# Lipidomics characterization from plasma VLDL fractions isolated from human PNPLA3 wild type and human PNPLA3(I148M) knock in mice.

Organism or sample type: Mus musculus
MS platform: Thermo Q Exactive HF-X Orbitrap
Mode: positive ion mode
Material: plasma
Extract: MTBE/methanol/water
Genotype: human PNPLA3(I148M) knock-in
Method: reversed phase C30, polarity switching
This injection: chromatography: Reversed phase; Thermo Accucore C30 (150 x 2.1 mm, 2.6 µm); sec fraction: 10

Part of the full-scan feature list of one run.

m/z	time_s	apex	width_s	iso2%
272.1857	1073	1.3e5	17	-
1071.9399	1073	9.9e4	7	-
211.1440	1074	1.1e5	12	-
309.2034	1075	1.9e5	70	-
667.6633	1075	1.4e5	18	-
476.3066	1075	1.3e5	7	-
263.1866	1075	1.3e5	12	-
266.2226	1075	1.1e5	11	-
212.1758	1076	1.2e5	21	-
497.4248	1076	1.2e5	16	-
296.1708	1076	1.1e5	7	-
315.1226	1077	1.1e5	11	-
494.4766	1077	1.0e5	7	-
744.5927	1078	2.3e5	4	-
1026.9332	1078	1.7e5	6	-
286.2376	1078	1.1e5	5	-
551.2410	1078	1.7e5	57	-
790.5895	1078	1.4e5	7	-
263.1493	1079	1.3e5	23	-
665.5991	1080	1.6e5	38	-
335.2190	1080	1.1e5	10	-
365.1923	1080	9.9e4	5	-
381.3405	1081	1.3e5	10	-
281.1596	1081	1.3e5	8	-
261.2424	1081	1.2e5	8	-
390.2980	1081	1.2e5	39	-
987.8470	1081	1.2e5	7	-
246.1203	1082	1.4e5	15	-
409.3722	1082	1.1e5	7	-
323.2191	1083	1.4e5	28	-
299.2193	1083	1.1e5	6	-
222.1714	1083	1.1e5	5	-
212.1587	1084	2.3e5	474	-
306.0314	1084	1.5e5	9	-
235.1915	1084	1.4e5	18	-
668.6181	1084	1.2e5	21	-
801.4947	1084	1.2e5	14	-
413.3237	1084	1.0e5	7	-
496.3851	1085	1.4e5	27	-
407.3349	1085	1.4e5	20	-
373.1833	1085	1.2e5	8	-
245.1361	1085	1.1e5	9	-
325.2598	1085	9.7e4	6	-
457.2773	1086	2.3e5	269	-
295.2243	1086	1.3e5	33	-
497.4248	1086	1.3e5	7	-
716.5528	1086	1.0e5	7	-
542.4268	1087	1.8e5	158	-
311.1446	1087	1.5e5	41	-
751.6329	1087	1.4e5	5	-
429.3188	1088	1.7e5	19	-
333.2397	1088	1.4e5	13	-
240.1530	1088	1.4e5	19	-
293.2087	1088	1.3e5	22	-
251.2231	1088	1.2e5	6	-
203.1504	1088	1.1e5	6	-
714.6885	1089	3.4e5	5	-
697.6616	1089	1.8e5	4	-
295.2128	1089	1.5e5	76	-
1125.3362	1089	1.5e5	3	-
634.6335	1089	1.4e5	20	-
740.5792	1089	1.3e5	15	-
264.1811	1089	1.3e5	13	-
275.1467	1089	1.1e5	15	-
321.2643	1090	1.3e5	57	-
272.1855	1090	1.0e5	9	-
221.1012	1091	1.5e5	89	-
224.9253	1091	1.3e5	15	-
217.1197	1091	1.3e5	9	-
266.1385	1091	1.2e5	14	-
510.4027	1091	1.2e5	13	-
378.3211	1092	1.7e5	38	-
541.4508	1092	1.1e5	13	-
277.2020	1092	1.3e5	31	-
354.2850	1092	9.7e4	4	-
241.0696	1093	1.7e5	35	-
761.6707	1094	1.5e5	10	-
667.6625	1094	1.1e5	16	-
274.2013	1094	9.7e4	11	-
257.1360	1095	2.0e5	336	-
432.2384	1095	1.3e5	14	-
339.2139	1095	1.3e5	6	-
413.3238	1095	1.2e5	23	-
367.1711	1095	1.2e5	5	-
243.0194	1095	1.2e5	10	-
254.1610	1096	1.7e5	194	-
207.1492	1096	1.2e5	6	-
506.5131	1096	1.1e5	10	-
335.2190	1096	1.1e5	8	-
329.1934	1097	2.1e5	390	-
311.1827	1097	2.0e5	476	-
341.2299	1097	1.5e5	29	-
258.1561	1097	1.2e5	4	-
238.1661	1097	1.1e5	16	-
732.5478	1097	1.1e5	9	-
1071.9401	1097	1.0e5	12	-
213.1710	1098	1.8e5	366	-
341.1571	1098	1.5e5	55	-
240.1081	1099	9.5e4	15	-
217.1198	1099	1.2e5	14	-
278.1602	1100	1.4e5	50	-
248.1868	1100	1.3e5	24	-
360.3239	1100	1.3e5	6	-
271.1764	1100	1.2e5	11	-
761.6712	1101	1.7e5	4	-
211.0927	1101	1.3e5	13	-
230.1752	1101	1.3e5	8	-
790.5890	1101	1.1e5	11	-
725.6880	1101	9.8e4	10	-
534.5443	1102	2.3e5	139	-
262.1131	1102	1.6e5	18	-
228.1456	1102	1.4e5	34	-
204.1240	1102	1.3e5	23	-
311.2558	1104	1.9e5	335	-
263.1866	1104	1.3e5	20	-
257.1724	1106	1.7e5	49	-
557.4459	1106	1.3e5	24	-
297.2035	1106	1.1e5	28	-
246.1203	1107	1.4e5	49	-
272.1856	1107	1.3e5	24	-
286.2376	1107	1.2e5	16	-
343.2457	1107	1.2e5	7	-
309.1673	1107	1.2e5	10	-
875.7566	1107	1.1e5	8	-
305.1573	1107	1.1e5	14	-
203.1503	1107	1.6e5	19	-
620.5988	1107	1.5e5	24	-
295.1514	1107	1.4e5	7	-
240.1706	1107	1.4e5	26	-
430.3643	1107	1.3e5	11	-
335.2190	1107	1.2e5	5	-
294.2278	1107	1.2e5	12	-
1026.9304	1108	2.8e5	9	-
1011.9178	1108	2.4e5	6	-
333.2399	1108	1.5e5	25	-
751.6334	1108	1.5e5	8	-
293.1968	1108	1.4e5	12	-
264.1811	1108	1.4e5	35	-
373.1832	1108	1.2e5	16	-
1052.9479	1109	2.1e5	6	-
252.1448	1109	1.9e5	410	-
281.2335	1109	1.2e5	25	-
429.3188	1110	1.7e5	39	-
564.5557	1110	1.7e5	23	-
381.3404	1110	1.4e5	30	-
801.4951	1110	1.3e5	17	-
305.0292	1110	1.3e5	10	-
261.2424	1110	1.3e5	36	-
354.2852	1110	1.2e5	8	-
344.0469	1110	1.1e5	7	-
362.9264	1110	1.0e5	9	-
306.0313	1111	1.5e5	23	-
315.1225	1112	1.2e5	29	-
327.0084	1112	9.6e4	5	-
339.2137	1113	1.0e5	9	-
785.6888	1114	1.3e5	14	-
432.2383	1114	1.0e5	8	-
224.1501	1114	1.6e5	40	-
211.0926	1114	1.2e5	10	-
476.3069	1114	1.2e5	8	-
536.5234	1115	2.1e5	67	-
335.2192	1115	1.5e5	8	-
335.9783	1115	1.3e5	6	-
320.2560	1115	1.2e5	11	-
271.1765	1115	1.2e5	11	-
283.0701	1115	1.2e5	18	-
766.7179	1115	1.2e5	9	-
263.1493	1116	1.4e5	40	-
297.2035	1116	1.4e5	15	-
390.2979	1116	1.3e5	7	-
277.2021	1116	1.2e5	20	-
392.2880	1116	1.1e5	12	-
301.1621	1117	2.2e5	343	-
257.1607	1117	1.9e5	299	-
311.1446	1117	1.4e5	14	-
329.1570	1117	1.3e5	13	-
751.6330	1117	1.3e5	21	-
217.1197	1117	1.3e5	22	-
266.1476	1117	1.3e5	13	-
550.5391	1118	1.4e5	44	-
261.1962	1118	1.2e5	7	-
229.1047	1119	1.6e5	122	-
506.5131	1119	1.3e5	18	-
995.9122	1120	1.6e5	4	-
251.1253	1120	1.0e5	5	-
235.1916	1121	1.2e5	9	-
360.3237	1121	1.2e5	13	-
353.2297	1121	1.1e5	11	-
408.3326	1121	1.6e5	105	-
228.1456	1121	1.3e5	5	-
281.2335	1121	1.2e5	8	-
578.5707	1121	1.2e5	3	-
305.0291	1121	1.2e5	10	-
240.1080	1121	1.1e5	7	-
222.1348	1122	1.3e5	21	-
407.3345	1122	1.3e5	10	-
293.1969	1122	1.1e5	6	-
212.1757	1123	1.4e5	34	-
341.1117	1123	1.4e5	5	-
286.2376	1123	1.2e5	21	-
